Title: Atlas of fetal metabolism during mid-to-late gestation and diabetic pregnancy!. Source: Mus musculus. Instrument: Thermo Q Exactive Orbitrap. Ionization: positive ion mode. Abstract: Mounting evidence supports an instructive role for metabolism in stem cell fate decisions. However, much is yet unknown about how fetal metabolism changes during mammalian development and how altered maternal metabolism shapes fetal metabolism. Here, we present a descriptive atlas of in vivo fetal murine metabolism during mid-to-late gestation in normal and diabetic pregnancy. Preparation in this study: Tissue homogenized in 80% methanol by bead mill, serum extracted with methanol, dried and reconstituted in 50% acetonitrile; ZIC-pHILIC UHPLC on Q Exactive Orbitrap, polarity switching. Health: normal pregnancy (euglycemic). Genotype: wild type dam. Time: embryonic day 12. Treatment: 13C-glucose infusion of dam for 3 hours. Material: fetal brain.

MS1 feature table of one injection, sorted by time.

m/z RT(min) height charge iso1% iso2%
263.0486 8.31 8.9e4 - - -
282.1173 8.31 8.2e4 - - -
356.0858 8.31 6.6e4 - - -
560.0765 8.31 5.9e4 - - -
190.0470 8.31 5.2e4 - - -
112.0505 8.31 3.8e4 - - -
700.1469 8.31 3.5e4 - - -
422.2034 8.31 3.2e4 - - -
212.0575 8.36 1.6e5 - - -
205.0812 8.36 1.6e5 - - -
606.1428 8.36 1.1e5 - - -
340.0265 8.36 8.5e4 - - -
360.1489 8.36 7.3e4 - - -
359.0947 8.36 7.2e4 - - -
156.0537 8.36 6.9e4 - - -
264.0538 8.36 6.7e4 - - -
455.0739 8.36 6.2e4 - - -
384.0550 8.36 5.1e4 - - -
161.0914 8.36 3.8e4 - - -
442.1837 8.36 3.5e4 - - -
306.0744 8.36 3.0e4 - - -
248.1691 8.36 2.2e4 - - -
100.1122 8.36 2.2e4 - - -
279.1274 8.36 2.0e4 - - -
445.0591 8.41 2.1e5 1 11 -
212.0132 8.41 1.8e5 - - -
656.0950 8.41 1.2e5 - - -
172.0713 8.41 9.2e4 - - -
325.0419 8.41 7.5e4 1 24 -
317.0635 8.41 6.0e4 - - -
260.0523 8.41 5.4e4 - - -
282.0268 8.41 2.7e4 - - -
210.0601 8.41 2.4e4 - - -
329.0036 8.41 2.3e4 - - -
115.0696 8.41 1.6e4 - - -
343.1215 8.41 1.4e4 - - -
845.1479 8.46 1.5e5 - - -
483.0441 8.46 1.3e5 - - -
216.0135 8.46 1.1e5 - - -
213.0936 8.46 1.0e5 - - -
195.0159 8.46 9.8e4 - - -
300.0372 8.46 7.0e4 - - -
230.1392 8.46 6.4e4 - - -
612.0992 8.46 5.4e4 - - -
630.0696 8.46 4.2e4 - - -
122.9945 8.46 3.1e4 - - -
250.0552 8.46 2.7e4 - - -
841.1023 8.46 2.6e4 - - -
248.0754 8.46 2.5e4 - - -
347.1656 8.46 2.2e4 - - -
342.0682 8.46 1.9e4 - - -
211.9587 8.52 2.0e5 - - -
639.0700 8.52 1.7e5 - - -
315.1051 8.52 1.3e5 - - -
168.0285 8.52 1.3e5 - - -
615.1519 8.52 6.4e4 - - -
519.1247 8.52 5.2e4 - - -
613.1031 8.52 4.3e4 - - -
249.9981 8.52 4.2e4 - - -
382.1470 8.52 4.0e4 - - -
257.0411 8.52 3.9e4 - - -
212.1142 8.52 3.6e4 - - -
422.0339 8.52 3.6e4 - - -
138.0546 8.52 3.3e4 - - -
255.0635 8.52 2.8e4 - - -
101.0711 8.52 2.5e4 - - -
422.2223 8.52 2.0e4 - - -
279.1176 8.52 1.9e4 - - -
439.2092 8.52 1.8e4 - - -
235.0916 8.57 1.2e5 - - -
146.0265 8.57 6.1e4 - - -
431.0453 8.57 5.0e4 1 38 -
212.0722 8.57 4.8e4 - - -
433.0518 8.57 4.0e4 - - -
491.0307 8.57 3.3e4 - - -
237.1952 8.57 3.1e4 - - -
168.0685 8.57 2.7e4 - - -
148.0333 8.57 2.4e4 - - -
760.5810 8.57 2.2e4 - - -
450.0167 8.57 2.0e4 - - -
147.0913 8.57 1.5e4 - - -
749.1049 8.62 9.6e4 - - -
375.0425 8.62 9.2e4 - - -
156.0561 8.62 8.6e4 - - -
705.1140 8.62 8.5e4 - - -
241.0479 8.62 7.3e4 - - -
413.0271 8.62 5.4e4 - - -
125.0708 8.62 3.7e4 - - -
262.0677 8.62 2.9e4 - - -
189.1129 8.62 2.0e4 - - -
175.0820 8.62 2.0e4 - - -
611.2305 8.62 1.4e4 - - -
635.0979 8.68 1.7e5 - - -
142.0451 8.68 1.6e5 - - -
142.0700 8.68 1.3e5 - - -
142.0080 8.68 1.2e5 - - -
569.0537 8.68 9.9e4 1 19 -
142.0200 8.68 9.6e4 - - -
262.1023 8.68 9.4e4 1 21 -
156.1269 8.68 7.7e4 - - -
